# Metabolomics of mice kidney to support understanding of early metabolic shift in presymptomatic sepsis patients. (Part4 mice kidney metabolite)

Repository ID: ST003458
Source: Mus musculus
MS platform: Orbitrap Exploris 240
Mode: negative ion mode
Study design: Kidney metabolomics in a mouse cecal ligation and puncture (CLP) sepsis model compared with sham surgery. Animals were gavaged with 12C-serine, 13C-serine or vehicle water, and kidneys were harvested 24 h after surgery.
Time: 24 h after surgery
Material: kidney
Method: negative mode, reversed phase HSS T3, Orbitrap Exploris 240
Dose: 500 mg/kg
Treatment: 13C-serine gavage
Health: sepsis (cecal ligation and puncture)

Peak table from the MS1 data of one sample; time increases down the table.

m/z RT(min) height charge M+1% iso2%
316.151 5.17 2.7e5 - - -
203.002 5.17 2.3e5 - - -
294.110 5.17 1.9e5 - - -
479.158 5.18 7.3e5 1 28 -
202.079 5.18 7.0e5 1 14 -
335.007 5.18 5.5e5 1 18 11
561.067 5.18 5.2e5 - - -
238.092 5.18 5.1e5 - - -
524.083 5.18 4.4e5 - - -
380.005 5.18 3.6e5 1 28 -
376.010 5.18 3.5e5 1 29 -
493.154 5.18 3.3e5 - - -
525.090 5.18 3.2e5 1 30 -
318.005 5.18 3.2e5 1 23 -
162.982 5.18 3.1e5 - - -
560.060 5.18 2.9e5 - - -
298.078 5.18 2.6e5 1 13 -
217.072 5.18 2.2e5 - - -
274.003 5.18 2.1e5 - - -
360.141 5.18 1.8e5 - - -
563.065 5.18 1.6e5 - - -
473.273 5.18 1.6e5 - - -
307.084 5.18 1.4e5 - - -
334.979 5.18 1.4e5 - - -
478.162 5.18 1.4e5 - - -
399.072 5.18 1.1e5 - - -
495.130 5.18 9.2e4 - - -
368.949 5.18 9.0e4 - - -
276.010 5.18 9.0e4 - - -
458.262 5.19 5.4e5 1 26 -
360.954 5.19 4.1e5 1 17 70
324.978 5.19 4.0e5 1 18 27
251.079 5.19 4.0e5 - - -
272.125 5.19 3.5e5 - - -
303.070 5.19 2.0e5 1 15 -
332.981 5.19 1.5e5 - - -
271.059 5.19 1.1e5 - - -
386.118 5.19 1.0e5 - - -
504.748 5.19 9.9e4 - - -
345.214 5.19 9.5e4 - - -
